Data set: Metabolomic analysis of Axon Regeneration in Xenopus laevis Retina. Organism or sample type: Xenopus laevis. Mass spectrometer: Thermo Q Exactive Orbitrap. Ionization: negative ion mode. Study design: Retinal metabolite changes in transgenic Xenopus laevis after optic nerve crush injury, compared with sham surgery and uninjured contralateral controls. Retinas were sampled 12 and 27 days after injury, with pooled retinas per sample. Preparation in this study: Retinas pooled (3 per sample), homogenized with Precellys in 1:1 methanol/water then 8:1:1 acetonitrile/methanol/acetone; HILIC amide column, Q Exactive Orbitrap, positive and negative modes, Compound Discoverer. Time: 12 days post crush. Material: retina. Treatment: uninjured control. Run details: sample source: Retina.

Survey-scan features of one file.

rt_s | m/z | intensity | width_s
192 | 445.676 | 1.8e4 | 5
192 | 107.985 | 1.7e4 | 4
192 | 177.844 | 1.7e4 | 13
192 | 209.061 | 1.7e4 | 5
192 | 181.899 | 1.6e4 | 6
192 | 224.827 | 1.6e4 | 5
192 | 171.870 | 1.6e4 | 5
192 | 159.878 | 1.5e4 | 8
192 | 192.928 | 1.5e4 | 5
192 | 249.942 | 1.5e4 | 5
192 | 302.028 | 1.5e4 | 5
192 | 157.862 | 1.4e4 | 12
192 | 225.897 | 1.4e4 | 5
192 | 135.075 | 1.4e4 | 5
192 | 89.023 | 1.4e4 | 4
192 | 204.944 | 1.4e4 | 6
192 | 130.956 | 1.4e4 | 5
192 | 163.846 | 1.4e4 | 7
192 | 141.867 | 1.3e4 | 6
192 | 140.912 | 1.3e4 | 9
192 | 395.176 | 1.3e4 | 12
192 | 210.824 | 1.3e4 | 5
192 | 245.947 | 1.2e4 | 9
192 | 423.207 | 1.1e4 | 5
192 | 145.941 | 1.1e4 | 5
192 | 267.953 | 1.1e4 | 9
192 | 228.798 | 1.1e4 | 6
192 | 405.205 | 1.1e4 | 8
192 | 236.081 | 1.0e4 | 5
192 | 311.956 | 9.7e3 | 6
192 | 309.067 | 9.6e3 | 9
192 | 159.866 | 9.5e3 | 5
192 | 408.179 | 9.3e3 | 7
192 | 429.145 | 8.5e3 | 6
192 | 272.062 | 8.5e3 | 15
192 | 182.022 | 8.3e3 | 5
192 | 300.093 | 8.1e3 | 5
192 | 210.071 | 7.7e3 | 5
192 | 216.877 | 7.6e3 | 5
192 | 75.007 | 7.2e3 | 6
192 | 217.865 | 7.1e3 | 5
192 | 245.793 | 7.1e3 | 6
192 | 192.051 | 6.9e3 | 6
192 | 119.993 | 6.6e3 | 6
192 | 91.876 | 5.6e3 | 6
192 | 87.718 | 5.5e3 | 6
192 | 160.007 | 5.3e3 | 6
193 | 144.991 | 6.9e4 | 42
197 | 189.857 | 5.3e4 | 6
197 | 105.018 | 3.4e4 | 4
197 | 102.956 | 2.0e4 | 4
197 | 135.970 | 1.7e4 | 5
197 | 195.805 | 9.2e3 | 6
201 | 90.993 | 6.0e3 | 7
202 | 190.928 | 8.1e4 | 12
202 | 173.084 | 7.0e4 | 9
202 | 235.926 | 4.2e4 | 19
202 | 224.803 | 2.7e4 | 9
202 | 107.993 | 2.6e4 | 4
202 | 135.970 | 2.6e4 | 4
202 | 312.731 | 1.2e4 | 8
202 | 224.983 | 6.2e3 | 20
203 | 142.896 | 4.0e4 | 17
203 | 105.959 | 2.7e4 | 6
203 | 164.004 | 2.4e4 | 20
203 | 102.956 | 2.1e4 | 4
203 | 132.864 | 1.9e4 | 5
203 | 310.734 | 1.2e4 | 8
203 | 212.834 | 9.2e3 | 5
203 | 306.967 | 9.0e3 | 6
203 | 104.953 | 6.8e3 | 20
205 | 173.084 | 5.3e4 | 4
205 | 486.068 | 6.5e3 | 8
206 | 178.880 | 4.6e4 | 24
206 | 105.018 | 2.8e4 | 4
206 | 105.959 | 2.1e4 | 4
206 | 224.803 | 1.6e4 | 4
206 | 90.994 | 7.9e3 | 13
206 | 387.026 | 5.4e3 | 4
207 | 68.994 | 5.0e4 | 12
207 | 167.836 | 2.1e4 | 45
207 | 112.982 | 1.8e4 | 21
210 | 107.993 | 4.2e4 | 8
210 | 224.803 | 2.1e4 | 4
210 | 107.985 | 1.0e4 | 10
211 | 102.956 | 2.7e4 | 5
211 | 118.013 | 2.4e4 | 9
211 | 156.056 | 2.3e4 | 10
211 | 137.008 | 1.8e4 | 5
211 | 135.004 | 1.3e4 | 9
211 | 92.927 | 1.1e4 | 15
211 | 445.676 | 1.0e4 | 9
211 | 337.081 | 6.3e3 | 18
212 | 186.001 | 5.4e4 | 6
212 | 132.864 | 1.0e4 | 5
213 | 173.084 | 1.1e5 | 10
213 | 305.963 | 8.4e4 | 10
213 | 158.846 | 6.2e4 | 6
213 | 172.083 | 5.4e4 | 5
213 | 135.970 | 4.4e4 | 9
213 | 172.090 | 4.3e4 | 8
213 | 224.803 | 3.7e4 | 6
213 | 383.157 | 3.6e4 | 12
213 | 191.855 | 3.4e4 | 8
213 | 107.993 | 3.0e4 | 6
213 | 105.959 | 2.8e4 | 9
213 | 382.164 | 2.6e4 | 10
213 | 293.089 | 2.5e4 | 9
213 | 172.092 | 2.3e4 | 8
213 | 443.678 | 2.2e4 | 10
213 | 132.869 | 2.2e4 | 9
213 | 219.090 | 1.5e4 | 10
213 | 188.933 | 1.0e4 | 12
213 | 433.236 | 9.7e3 | 12
213 | 172.148 | 9.3e3 | 8
213 | 236.081 | 8.9e3 | 7
213 | 408.179 | 8.5e3 | 7
213 | 180.923 | 8.2e3 | 4
213 | 156.872 | 8.0e3 | 6
213 | 87.719 | 7.3e3 | 7
213 | 258.819 | 6.9e3 | 10
213 | 172.080 | 6.9e3 | 7
213 | 409.192 | 6.3e3 | 17
213 | 87.718 | 6.2e3 | 9
213 | 163.907 | 6.0e3 | 12
213 | 789.417 | 5.7e3 | 8
214 | 259.816 | 4.2e4 | 7
214 | 467.716 | 1.3e4 | 9
215 | 180.989 | 1.1e4 | 6
216 | 158.846 | 1.0e5 | 3
216 | 196.811 | 9.6e4 | 10
216 | 307.961 | 8.8e4 | 10
216 | 180.899 | 8.5e4 | 4
216 | 128.959 | 7.2e4 | 5
216 | 180.972 | 6.9e4 | 4
216 | 161.842 | 6.6e4 | 4
216 | 170.870 | 6.5e4 | 10
216 | 186.001 | 6.5e4 | 4
216 | 189.931 | 5.9e4 | 9
216 | 135.970 | 5.5e4 | 4
216 | 166.832 | 5.2e4 | 7
216 | 209.833 | 5.1e4 | 4
216 | 248.961 | 4.9e4 | 4
216 | 146.938 | 4.9e4 | 4
216 | 172.867 | 4.9e4 | 8
216 | 441.681 | 4.7e4 | 9
216 | 176.817 | 4.6e4 | 10
216 | 439.684 | 4.4e4 | 9
216 | 139.001 | 4.3e4 | 10
216 | 155.970 | 4.1e4 | 10
216 | 197.803 | 4.1e4 | 8
216 | 163.839 | 4.0e4 | 7
216 | 221.852 | 3.9e4 | 4
216 | 219.855 | 3.9e4 | 4
216 | 259.050 | 3.8e4 | 10
216 | 309.958 | 3.3e4 | 9
216 | 195.806 | 3.0e4 | 3
216 | 179.902 | 3.0e4 | 10
216 | 284.081 | 2.7e4 | 9
216 | 159.844 | 2.6e4 | 7
216 | 182.896 | 2.6e4 | 9
216 | 469.713 | 2.6e4 | 4
216 | 185.865 | 2.5e4 | 7
216 | 231.071 | 2.5e4 | 12
216 | 128.932 | 2.2e4 | 19
216 | 199.800 | 2.1e4 | 7
216 | 134.861 | 2.1e4 | 7
216 | 134.868 | 2.1e4 | 6
216 | 129.975 | 2.1e4 | 5
216 | 126.880 | 2.0e4 | 6
216 | 214.880 | 2.0e4 | 9
216 | 204.944 | 2.0e4 | 6
216 | 316.948 | 2.0e4 | 5
216 | 437.688 | 1.9e4 | 10
216 | 179.841 | 1.9e4 | 5
216 | 159.878 | 1.8e4 | 4
216 | 169.873 | 1.8e4 | 10
216 | 192.928 | 1.6e4 | 7
216 | 172.064 | 1.6e4 | 6
216 | 157.967 | 1.5e4 | 10
216 | 263.115 | 1.5e4 | 10
216 | 145.941 | 1.4e4 | 8
216 | 224.827 | 1.3e4 | 9
216 | 171.870 | 1.3e4 | 9
216 | 188.861 | 1.3e4 | 6
216 | 471.710 | 1.3e4 | 9
216 | 287.078 | 1.2e4 | 9
216 | 118.930 | 1.2e4 | 14
216 | 181.899 | 1.2e4 | 7
216 | 165.836 | 1.1e4 | 7
216 | 119.946 | 1.1e4 | 5
216 | 130.956 | 1.1e4 | 10
216 | 203.844 | 1.1e4 | 6
216 | 157.862 | 1.1e4 | 7
216 | 138.019 | 1.1e4 | 6
216 | 253.827 | 1.1e4 | 9
216 | 216.877 | 1.0e4 | 9
216 | 174.955 | 9.8e3 | 5
216 | 182.022 | 9.7e3 | 8
216 | 161.849 | 9.5e3 | 4
216 | 197.889 | 9.5e3 | 7
216 | 135.075 | 9.4e3 | 9
216 | 172.111 | 9.3e3 | 20
216 | 264.136 | 9.3e3 | 10
216 | 172.027 | 9.3e3 | 12
216 | 258.916 | 9.2e3 | 12
216 | 143.864 | 8.4e3 | 7
216 | 117.020 | 8.1e3 | 5
216 | 248.887 | 7.9e3 | 16
216 | 150.941 | 7.8e3 | 12
216 | 288.087 | 7.4e3 | 15
216 | 87.717 | 7.3e3 | 13
216 | 245.947 | 7.3e3 | 14
216 | 206.789 | 7.2e3 | 6
216 | 140.912 | 7.0e3 | 10
216 | 465.719 | 6.7e3 | 5
216 | 87.718 | 6.6e3 | 15
216 | 218.088 | 6.3e3 | 14
216 | 256.822 | 5.6e3 | 12
220 | 112.982 | 1.2e4 | 16
222 | 82.971 | 7.2e4 | 5
222 | 105.959 | 1.8e4 | 5
223 | 159.868 | 2.4e4 | 6
224 | 156.056 | 1.7e4 | 5
224 | 316.948 | 1.5e4 | 5
224 | 196.946 | 7.5e3 | 10
224 | 789.457 | 6.9e3 | 10
225 | 190.928 | 7.6e4 | 6
225 | 128.959 | 6.2e4 | 8
225 | 93.007 | 4.8e4 | 4
225 | 90.993 | 8.7e3 | 12
225 | 91.011 | 8.2e3 | 10
225 | 238.932 | 6.7e3 | 8
225 | 192.051 | 6.6e3 | 9
225 | 150.941 | 6.2e3 | 9
225 | 309.101 | 5.5e3 | 13
225 | 484.264 | 5.3e3 | 7
228 | 159.869 | 1.1e5 | 5
228 | 125.899 | 8.5e4 | 5
228 | 166.832 | 7.7e4 | 5
228 | 439.684 | 6.8e4 | 4
228 | 178.815 | 6.8e4 | 5
228 | 139.001 | 5.9e4 | 8
228 | 176.817 | 5.2e4 | 5
228 | 68.994 | 4.9e4 | 20
228 | 209.833 | 4.9e4 | 5
228 | 125.898 | 4.7e4 | 12
228 | 179.902 | 4.3e4 | 5
228 | 146.938 | 4.2e4 | 3
228 | 142.896 | 4.1e4 | 9
228 | 118.004 | 3.3e4 | 7
228 | 218.817 | 3.2e4 | 5
228 | 314.112 | 2.8e4 | 5
228 | 239.760 | 2.6e4 | 5
228 | 300.097 | 2.5e4 | 8
228 | 191.000 | 2.4e4 | 5
228 | 110.999 | 2.2e4 | 15
228 | 126.880 | 2.0e4 | 5
228 | 263.115 | 1.8e4 | 7
228 | 368.084 | 1.8e4 | 5
228 | 145.941 | 1.7e4 | 4
228 | 257.047 | 1.7e4 | 5
228 | 209.061 | 1.6e4 | 5
228 | 180.812 | 1.5e4 | 5
228 | 224.077 | 1.5e4 | 5
228 | 177.844 | 1.5e4 | 5
228 | 129.975 | 1.4e4 | 5
228 | 318.087 | 1.4e4 | 5
228 | 128.877 | 1.3e4 | 15
228 | 222.830 | 1.3e4 | 5
228 | 204.944 | 1.2e4 | 5
228 | 256.822 | 1.2e4 | 5
228 | 238.858 | 1.2e4 | 4
228 | 161.875 | 1.1e4 | 7
228 | 138.005 | 1.1e4 | 12
228 | 253.827 | 1.1e4 | 4
228 | 199.799 | 1.0e4 | 9
228 | 163.846 | 1.0e4 | 4
228 | 203.844 | 1.0e4 | 5
228 | 432.097 | 1.0e4 | 5
228 | 148.949 | 1.0e4 | 7
228 | 164.928 | 9.9e3 | 9
228 | 135.912 | 9.7e3 | 6
228 | 258.916 | 9.7e3 | 5
228 | 228.798 | 9.5e3 | 7
228 | 258.819 | 9.3e3 | 8
228 | 272.062 | 9.2e3 | 6
228 | 143.864 | 9.2e3 | 5
228 | 211.058 | 8.7e3 | 6
228 | 311.956 | 8.6e3 | 7
228 | 433.236 | 8.6e3 | 10
228 | 131.989 | 8.3e3 | 19
228 | 208.826 | 8.1e3 | 14
228 | 174.864 | 8.0e3 | 8
228 | 408.179 | 7.6e3 | 9
228 | 335.999 | 7.5e3 | 5
228 | 287.152 | 7.3e3 | 5
228 | 245.947 | 7.1e3 | 8
228 | 267.748 | 7.1e3 | 5
228 | 231.818 | 7.0e3 | 12
228 | 413.650 | 6.3e3 | 4
228 | 166.004 | 5.6e3 | 7
228 | 164.102 | 5.4e3 | 18
228 | 204.791 | 5.3e3 | 8
229 | 305.963 | 1.1e5 | 4
229 | 173.084 | 1.0e5 | 6
229 | 391.189 | 9.0e4 | 4
229 | 180.899 | 8.7e4 | 4
229 | 161.842 | 8.0e4 | 4
229 | 386.075 | 7.9e4 | 9
229 | 170.870 | 7.8e4 | 4
229 | 189.931 | 7.7e4 | 5
229 | 148.006 | 7.1e4 | 4
229 | 441.681 | 7.0e4 | 4
229 | 186.001 | 6.9e4 | 5
229 | 336.078 | 5.4e4 | 5
229 | 443.679 | 5.3e4 | 4
229 | 172.867 | 5.3e4 | 5
229 | 180.972 | 5.3e4 | 4
229 | 191.855 | 5.0e4 | 4
229 | 224.803 | 4.9e4 | 5
229 | 259.816 | 4.9e4 | 4
229 | 345.183 | 4.5e4 | 4
229 | 260.141 | 3.9e4 | 5
229 | 246.125 | 3.9e4 | 4
229 | 248.960 | 3.8e4 | 4
229 | 298.097 | 3.8e4 | 5
229 | 206.012 | 3.8e4 | 12
229 | 309.958 | 3.6e4 | 4
229 | 328.128 | 3.6e4 | 5
229 | 232.109 | 3.6e4 | 4
229 | 222.080 | 3.6e4 | 5
229 | 250.112 | 3.6e4 | 4
229 | 107.993 | 3.5e4 | 9
229 | 418.081 | 3.4e4 | 5
229 | 219.855 | 3.1e4 | 4
229 | 236.096 | 3.1e4 | 5
229 | 159.844 | 3.1e4 | 4
229 | 105.018 | 3.0e4 | 9
229 | 469.713 | 3.0e4 | 3
229 | 164.004 | 3.0e4 | 5
229 | 241.758 | 2.9e4 | 5
229 | 284.081 | 2.9e4 | 5
229 | 467.716 | 2.8e4 | 4
229 | 105.959 | 2.8e4 | 6
229 | 437.688 | 2.8e4 | 4
229 | 153.991 | 2.8e4 | 8
229 | 102.956 | 2.7e4 | 4
229 | 231.071 | 2.7e4 | 5
229 | 270.065 | 2.7e4 | 5
229 | 293.089 | 2.7e4 | 4
229 | 169.873 | 2.6e4 | 5
229 | 185.865 | 2.6e4 | 5
229 | 126.935 | 2.5e4 | 38
229 | 182.896 | 2.4e4 | 5
229 | 243.755 | 2.2e4 | 7
229 | 321.103 | 2.1e4 | 4
229 | 226.801 | 2.1e4 | 5
229 | 118.013 | 2.1e4 | 5
229 | 231.932 | 2.0e4 | 5
229 | 220.814 | 2.0e4 | 5
229 | 214.880 | 2.0e4 | 5
229 | 277.131 | 2.0e4 | 5
229 | 249.099 | 1.9e4 | 4
229 | 182.988 | 1.8e4 | 10
229 | 141.867 | 1.8e4 | 8
229 | 471.710 | 1.8e4 | 5
229 | 352.073 | 1.7e4 | 9
229 | 164.899 | 1.7e4 | 4
229 | 159.878 | 1.6e4 | 6
229 | 316.948 | 1.6e4 | 4
229 | 249.942 | 1.6e4 | 19
229 | 300.031 | 1.6e4 | 4
229 | 171.870 | 1.5e4 | 4
229 | 445.676 | 1.5e4 | 3
229 | 287.078 | 1.5e4 | 5
229 | 192.928 | 1.4e4 | 9
229 | 179.841 | 1.4e4 | 4
229 | 223.849 | 1.4e4 | 7
229 | 213.802 | 1.4e4 | 5
229 | 180.878 | 1.3e4 | 14
229 | 121.003 | 1.3e4 | 13
229 | 219.090 | 1.2e4 | 4
229 | 181.899 | 1.2e4 | 4
229 | 302.028 | 1.2e4 | 5
229 | 236.081 | 1.2e4 | 4
229 | 118.930 | 1.1e4 | 5
229 | 224.827 | 1.1e4 | 4
229 | 238.093 | 1.1e4 | 4
229 | 107.985 | 1.1e4 | 9
229 | 210.824 | 1.1e4 | 6
229 | 248.887 | 1.1e4 | 7
229 | 131.035 | 1.0e4 | 5
229 | 135.075 | 1.0e4 | 5
229 | 395.176 | 9.3e3 | 5
229 | 423.207 | 9.1e3 | 4
229 | 384.936 | 8.9e3 | 20
229 | 117.020 | 8.7e3 | 5
229 | 452.680 | 8.6e3 | 5
229 | 188.933 | 8.5e3 | 4
